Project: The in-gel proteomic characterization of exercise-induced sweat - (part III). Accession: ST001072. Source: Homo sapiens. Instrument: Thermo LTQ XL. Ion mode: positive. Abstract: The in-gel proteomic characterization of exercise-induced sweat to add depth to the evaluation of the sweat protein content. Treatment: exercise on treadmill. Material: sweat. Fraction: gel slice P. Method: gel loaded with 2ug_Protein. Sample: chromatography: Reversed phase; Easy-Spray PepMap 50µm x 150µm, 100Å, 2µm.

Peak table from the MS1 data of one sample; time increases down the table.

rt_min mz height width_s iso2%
46.41 930.149 1.7e4 76 -
46.41 840.732 1.6e4 59 -
46.41 912.049 1.4e4 68 -
46.41 1075.333 1.3e4 185 -
46.41 860.270 1.2e4 84 -
46.41 911.940 1.1e4 143 -
46.41 1115.979 1.0e4 59 -
46.56 781.243 1.8e4 92 -
46.56 684.146 1.5e4 84 -
46.56 1073.830 1.3e4 109 -
46.56 851.564 1.0e4 85 -
46.56 911.272 7.5e3 42 -
46.70 954.629 2.3e4 59 -
46.70 1073.583 1.8e4 118 -
46.70 1024.306 1.5e4 33 -
46.70 1208.801 1.4e4 84 -
46.84 922.505 2.0e4 59 -
46.84 922.837 1.5e4 42 -
46.84 683.956 1.1e4 41 -
46.84 864.469 7.6e3 84 -
47.25 1228.810 1.2e4 67 -
47.39 1077.832 9.2e3 92 -
47.39 1229.096 9.0e3 117 -
47.54 1147.475 4.6e4 34 -
47.54 714.973 2.7e4 76 -
47.54 911.828 1.9e4 51 -
47.54 821.748 1.6e4 59 -
47.54 782.245 1.5e4 51 -
47.54 881.918 1.3e4 43 -
47.54 1113.578 1.2e4 100 -
47.54 1231.664 1.1e4 34 -
47.54 720.296 1.1e4 76 -
47.68 1023.431 3.2e4 43 -
47.68 792.026 2.6e4 68 -
47.68 755.232 1.6e4 51 -
47.68 447.291 1.1e4 59 -
47.68 1073.457 1.1e4 134 -
47.68 954.404 1.1e4 43 -
47.68 684.370 8.0e3 51 -
47.82 956.076 1.0e4 59 -
47.82 1038.065 8.0e3 67 -
47.82 780.787 7.7e3 92 -
47.96 782.425 1.5e4 133 -
47.96 1185.647 1.1e4 76 -
47.96 793.628 9.3e3 141 -
47.96 706.554 7.5e3 141 -
47.96 418.994 7.0e3 696 -
47.96 860.167 5.3e3 68 -
48.10 792.528 1.8e4 76 -
48.10 781.242 1.3e4 91 -
48.10 770.512 1.0e4 92 -
48.10 817.690 9.4e3 67 -
48.10 993.534 8.9e3 83 -
48.10 954.075 8.7e3 84 -
48.10 780.880 7.0e3 33 -
48.10 903.516 6.3e3 116 -
48.23 1024.180 1.0e4 66 -
48.23 928.317 7.7e3 67 -
48.23 1133.180 6.0e3 76 -
48.38 503.106 1.8e4 753 -
48.38 746.496 9.5e3 50 -
48.38 770.784 9.4e3 100 -
48.38 858.765 9.0e3 57 -
48.51 830.253 1.5e4 33 -
48.51 683.040 1.5e4 49 -
48.51 881.806 1.3e4 149 -
48.51 954.407 1.2e4 107 -
48.51 682.455 1.0e4 109 -
48.51 1208.518 9.5e3 74 -
48.51 1171.780 7.0e3 91 -
48.51 957.965 6.5e3 92 -
48.51 803.736 6.1e3 83 -
48.65 911.383 7.8e3 75 -
48.65 1112.777 6.9e3 66 -
48.65 954.630 4.0e3 66 -
48.78 870.970 5.4e4 33 -
48.78 754.958 1.9e4 66 -
48.78 922.726 1.6e4 50 -
48.78 871.469 1.3e4 58 -
48.78 770.603 1.2e4 58 -
48.78 912.941 9.5e3 109 -
48.78 1225.236 9.0e3 107 -
48.78 1027.057 8.9e3 67 -
48.78 1185.934 8.2e3 83 -
48.78 1057.828 8.0e3 92 -
48.78 1172.064 8.0e3 83 -
48.78 1364.072 7.0e3 74 -
48.78 432.884 6.1e3 92 -
48.78 822.348 5.4e3 99 -
48.92 862.966 2.2e4 33 -
48.92 430.087 1.3e4 702 -
48.92 747.406 1.1e4 50 -
48.92 821.046 1.0e4 118 -
48.92 774.605 7.7e3 141 -
48.92 860.667 6.3e3 75 -
49.06 704.969 1.9e4 107 -
49.06 860.371 6.4e3 99 -
49.06 820.246 5.9e3 67 -
49.06 684.369 5.6e3 82 -
49.06 903.013 4.8e3 99 -
49.21 650.973 8.7e3 74 -
49.21 683.957 7.8e3 58 -
49.21 990.407 7.3e3 74 -
49.21 747.498 7.1e3 116 -
49.21 803.184 5.4e3 66 -
49.21 891.813 4.3e3 66 -
49.21 350.981 4.0e3 107 -
49.35 885.479 7.0e4 24 -
49.35 875.974 2.1e4 58 -
49.35 1225.376 7.2e3 74 -
49.35 992.035 6.9e3 83 -
49.35 769.169 6.1e3 123 -
49.35 1077.334 3.9e3 65 -
49.35 893.151 3.5e3 57 -
49.48 774.423 7.0e3 83 -
49.48 857.166 6.1e3 82 -
49.48 793.526 5.9e3 159 -
49.48 879.475 5.7e3 48 -
49.48 754.868 5.3e3 57 -
49.61 856.506 3.0e4 24 -
49.61 879.695 7.3e3 57 -
49.61 892.928 6.6e3 66 -
49.61 745.769 5.2e3 167 -
49.61 685.124 4.6e3 65 -
49.61 400.984 4.4e3 114 -
49.75 747.134 1.1e4 57 -
49.75 817.441 7.8e3 83 -
49.75 991.783 6.1e3 49 -
49.75 1131.750 5.8e3 99 -
49.75 922.503 4.5e3 40 -
49.75 714.056 4.1e3 91 -
49.75 851.865 4.0e3 82 -
49.88 1037.942 1.1e4 74 -
49.88 830.354 8.0e3 57 -
50.02 846.464 8.4e3 33 -
50.02 755.141 7.6e3 74 -
50.02 782.153 6.1e3 131 -
50.16 883.484 2.2e4 25 -
50.16 713.945 9.8e3 140 -
50.16 892.593 6.5e3 116 -
50.16 939.846 6.2e3 74 -
50.16 684.290 5.4e3 33 -
50.16 830.654 5.2e3 118 -
50.29 875.974 3.1e4 41 -
50.29 356.068 1.6e4 736 -
50.29 909.716 1.1e4 74 -
50.29 911.827 8.8e3 71 -
50.29 684.259 7.5e3 66 -
50.29 1130.893 6.2e3 58 -
50.29 953.186 5.9e3 98 -
50.29 371.162 3.7e3 170 -
50.44 769.516 1.1e4 108 -
50.44 755.049 9.6e3 49 -
50.44 860.569 8.7e3 66 -
50.44 1025.553 7.9e3 50 -
50.44 881.918 5.1e3 211 -
50.44 821.746 4.8e3 109 -
50.57 720.207 7.9e3 132 -
50.57 1057.201 7.4e3 93 -
50.57 955.964 5.8e3 107 -
50.57 440.266 3.3e3 82 -
50.71 816.506 4.5e4 24 -
50.71 745.952 1.2e4 74 -
50.71 705.555 4.8e3 76 -
50.71 706.805 4.0e3 123 -
50.84 464.944 6.9e3 43 -
50.84 792.528 6.1e3 148 -
50.84 715.387 5.7e3 49 -
50.84 821.045 5.0e3 91 -
50.84 774.511 3.8e3 57 -
50.84 684.206 3.3e3 60 -
50.84 912.936 3.3e3 54 -
50.98 359.028 4.5e4 801 -
50.98 953.295 7.9e3 68 -
50.98 1073.581 5.8e3 76 -
50.98 417.032 5.5e3 309 -
50.98 852.062 4.5e3 59 -
50.98 376.898 3.5e3 412 -
50.98 927.648 3.1e3 83 -
50.98 911.274 2.7e3 58 -
51.12 683.955 5.0e3 90 -
51.25 779.879 1.3e4 35 -
51.25 714.889 1.1e4 84 -
51.25 768.966 8.3e3 101 -
51.25 892.707 5.5e3 35 -
51.25 820.845 5.4e3 50 -
51.25 1225.089 3.8e3 42 -
51.25 367.992 3.6e3 178 -
51.25 366.924 3.5e3 83 -
51.25 424.895 3.0e3 83 -
51.33 714.722 1.6e4 19 -
51.33 754.866 6.2e3 50 -
51.33 720.389 5.8e3 34 -
51.33 683.872 4.3e3 67 -
51.33 483.932 3.2e3 170 -
51.42 863.011 7.3e4 27 -
51.42 819.546 7.6e3 113 -
51.42 1147.476 7.3e3 101 -
51.42 1170.062 5.6e3 66 -
51.42 1072.457 4.5e3 58 -
